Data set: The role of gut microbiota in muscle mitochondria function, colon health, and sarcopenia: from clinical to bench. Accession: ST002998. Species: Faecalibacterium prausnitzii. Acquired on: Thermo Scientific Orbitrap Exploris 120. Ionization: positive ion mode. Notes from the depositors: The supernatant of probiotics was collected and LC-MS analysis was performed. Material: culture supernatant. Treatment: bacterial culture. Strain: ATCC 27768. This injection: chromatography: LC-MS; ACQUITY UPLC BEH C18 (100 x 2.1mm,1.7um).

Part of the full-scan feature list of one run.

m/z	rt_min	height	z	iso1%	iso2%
269.1	0.29	4.6e6	1	18	-
663.4	0.29	4.4e6	1	44	11
226.2	0.30	1.1e7	1	15	-
228.2	0.30	8.5e6	-	-	-
393.3	0.30	6.5e6	-	-	-
354.3	0.30	4.5e6	1	21	-
244.2	0.30	3.9e6	-	-	-
432.2	0.32	5.8e6	1	24	-
387.2	0.32	4.7e6	1	23	8
137.1	0.32	4.7e6	-	-	-
219.1	0.33	3.3e7	1	9	9
102.1	0.33	2.5e7	1	8	-
349.2	0.33	2.1e7	1	17	4
331.2	0.33	1.1e7	1	17	4
178.1	0.33	1.1e7	1	10	-
183.1	0.33	9.9e6	-	-	-
169.1	0.33	9.8e6	1	12	-
251.2	0.33	9.6e6	1	16	-
111.1	0.33	8.0e6	1	6	-
309.2	0.33	6.6e6	1	13	23
192.1	0.33	5.4e6	-	-	-
165.1	0.33	4.8e6	-	-	-
123.1	0.33	4.3e6	-	-	-
237.2	0.33	3.7e6	-	-	-
180.1	0.33	3.5e6	-	-	-
371.2	0.34	1.4e7	1	16	4
245.1	0.34	1.0e7	1	16	8
211.1	0.34	7.0e6	1	11	-
109.1	0.34	5.9e6	-	-	-
191.1	0.36	4.1e6	-	-	-
261.1	0.38	1.3e7	-	-	-
184.1	0.42	6.7e6	-	-	-
183.1	0.42	3.5e6	-	-	-
169.1	0.43	1.3e7	1	13	20
245.1	0.43	1.3e7	1	14	-
156.1	0.43	7.0e6	-	-	-
165.1	0.43	3.9e6	-	-	-
151.1	0.43	3.5e6	-	-	-
110.1	0.44	6.6e7	-	-	-
139.1	0.44	1.6e7	-	-	-
124.1	0.44	1.0e7	-	-	-
144.1	0.44	9.0e6	1	10	-
153.1	0.44	7.2e6	-	-	-
284.1	0.44	6.2e6	1	20	9
197.1	0.44	6.1e6	1	11	-
199.1	0.44	5.5e6	1	13	9
233.1	0.44	5.2e6	1	10	-
154.1	0.44	5.1e6	-	-	-
208.1	0.44	5.0e6	-	-	-
219.1	0.46	4.6e7	1	10	4
175.1	0.46	4.0e7	1	10	6
349.2	0.46	3.4e7	1	15	4
158.1	0.46	2.3e7	1	8	11
331.2	0.46	1.7e7	1	16	4
96.0	0.46	1.0e7	1	6	4
371.2	0.46	9.7e6	1	21	-
194.1	0.46	5.5e6	-	-	-
261.1	0.47	1.2e8	1	15	1
274.3	0.47	1.1e7	1	7	2
191.1	0.47	7.6e6	-	-	-
204.1	0.47	5.5e6	1	25	6
300.1	0.47	5.2e6	-	-	-
100.1	0.48	1.3e7	1	5	-
321.1	0.48	1.2e7	1	14	4
303.1	0.48	9.0e6	1	15	-
181.1	0.48	7.9e6	-	-	-
227.1	0.48	6.8e6	-	-	-
178.1	0.49	4.2e6	-	-	-
182.1	0.50	1.0e7	-	-	-
350.1	0.50	5.3e6	-	-	-
218.1	0.50	4.8e6	-	-	-
123.1	0.51	1.2e8	1	6	2
301.1	0.51	8.3e6	1	18	-
162.1	0.51	8.2e6	-	-	-
146.1	0.51	5.3e6	1	11	-
127.1	0.51	4.9e6	1	9	-
83.1	0.51	3.5e6	-	-	-
168.1	0.52	5.9e6	-	-	-
164.1	0.53	6.8e6	-	-	-
183.1	0.53	5.9e6	-	-	-
211.1	0.53	4.1e6	-	-	-
126.1	0.54	2.4e7	-	-	-
131.1	0.54	2.0e7	-	-	-
81.0	0.54	1.9e7	1	5	-
86.1	0.54	1.5e7	1	6	-
149.1	0.54	5.4e6	1	8	-
284.1	0.54	4.4e6	1	16	-
309.2	0.56	6.5e6	1	14	22
201.1	0.57	5.1e6	-	-	-
173.1	0.58	4.2e6	-	-	-
169.1	0.59	1.2e7	-	-	-
140.1	0.60	1.2e7	1	8	-
227.1	0.60	1.1e7	-	-	-
117.1	0.62	9.8e6	-	-	-
88.1	0.62	9.1e6	1	4	-
72.1	0.62	7.1e6	-	-	-
287.2	0.62	4.9e6	-	-	-
345.2	0.62	3.8e6	-	-	-
250.1	0.64	7.9e6	-	-	-
228.1	0.66	1.3e8	1	11	-
211.1	0.66	5.6e7	1	12	-
199.1	0.66	4.2e6	-	-	-
262.1	0.67	3.3e7	1	16	-
245.1	0.67	1.0e7	1	14	-
154.1	0.67	7.3e6	-	-	-
137.1	0.67	5.8e6	-	-	-
264.1	0.68	1.5e7	-	-	-
261.1	0.68	8.1e6	-	-	-
267.1	0.68	4.8e6	-	-	-
242.1	0.69	1.1e8	1	13	-
225.1	0.69	5.8e7	1	10	-
282.1	0.69	6.6e6	-	-	-
230.1	0.70	3.5e6	-	-	-
74.1	0.71	7.0e7	1	4	-
134.1	0.71	3.4e6	1	13	-
251.1	0.72	1.3e8	1	13	1
152.1	0.72	4.1e7	1	9	-
276.1	0.72	9.4e6	1	19	-
259.1	0.72	3.6e6	-	-	-
170.1	0.73	5.8e8	1	9	-
170.1	0.75	5.8e8	-	-	-
188.1	0.75	3.6e7	1	9	-
164.1	0.75	1.9e7	1	10	-
86.1	0.75	5.8e6	-	-	-
285.1	0.77	2.0e7	1	14	-
97.1	0.77	4.0e6	-	-	-
184.1	0.78	2.4e7	1	14	11
166.1	0.78	7.1e6	-	-	-
246.1	0.79	1.6e7	-	-	-
213.1	0.79	1.2e7	-	-	-
214.1	0.80	1.3e7	1	10	-
197.1	0.81	8.4e6	-	-	-
99.1	0.82	1.7e7	1	4	-
81.0	0.82	1.6e7	1	5	-
229.1	0.82	1.2e7	-	-	-
178.1	0.83	7.1e6	1	7	-
111.1	0.83	5.8e6	-	-	-
260.1	0.83	4.9e6	-	-	-
301.1	0.84	1.5e7	1	16	-
150.1	0.84	6.6e6	1	17	-
198.1	0.84	5.6e6	-	-	-
199.1	0.85	5.7e7	1	10	-
209.1	0.86	6.2e6	-	-	-
276.1	0.88	1.1e8	1	15	1
167.1	0.88	2.0e7	-	-	-
226.1	0.88	1.3e7	-	-	-
298.1	0.89	8.0e6	1	14	-
195.1	0.91	7.2e7	1	10	-
212.1	0.91	6.6e7	1	9	-
259.1	0.91	3.1e7	-	-	-
181.1	0.91	1.3e7	-	-	-
235.1	0.92	8.4e7	-	-	-
245.1	0.92	5.7e7	1	10	-
228.1	0.92	1.2e7	-	-	-
185.1	0.93	2.6e7	1	8	-
88.1	0.94	7.5e6	-	-	-
211.1	0.94	6.3e6	-	-	-
227.2	0.94	4.6e6	-	-	-
193.2	0.95	1.1e7	1	10	-
469.2	0.98	5.5e6	1	25	-
175.1	0.98	4.4e6	-	-	-
111.0	0.99	1.1e8	1	8	-
83.0	0.99	2.7e7	-	-	-
235.1	1.00	3.4e9	1	12	1
269.1	1.01	4.2e6	-	-	-
251.1	1.03	4.9e8	1	12	-
257.1	1.03	1.4e7	-	-	-
179.2	1.03	8.7e6	-	-	-
110.1	1.03	3.9e6	-	-	-
285.1	1.06	6.0e7	1	17	-
253.2	1.06	3.5e6	-	-	-
167.1	1.10	4.3e6	1	10	-
212.1	1.11	7.7e7	1	11	-
218.1	1.11	4.1e6	1	11	-
195.1	1.13	1.5e7	1	10	-
235.1	1.14	1.5e8	-	-	-
315.1	1.16	6.6e6	1	14	5
245.1	1.19	2.0e7	1	10	-
184.1	1.19	1.2e7	-	-	-
215.1	1.19	7.0e6	-	-	-
226.1	1.21	9.2e6	1	9	-
237.1	1.24	9.0e7	1	11	2
74.1	1.24	1.1e7	-	-	-
269.1	1.26	3.2e7	1	11	4
166.1	1.27	4.6e6	-	-	-
191.2	1.27	4.3e6	1	13	-
136.1	1.29	4.3e7	1	6	-
233.1	1.29	3.6e6	-	-	-
278.1	1.32	1.6e7	1	13	2
711.1	1.34	4.6e6	-	-	-
338.0	1.34	4.1e6	-	-	-
257.1	1.35	1.1e7	1	12	-
713.1	1.35	5.8e6	-	-	-
122.1	1.36	2.1e7	1	8	-
105.1	1.36	1.9e7	1	9	-
219.1	1.36	7.7e6	1	8	-
169.1	1.36	4.9e6	-	-	-
186.1	1.36	4.6e6	1	7	-
715.1	1.36	4.2e6	-	-	-
293.2	1.36	4.1e6	1	13	-
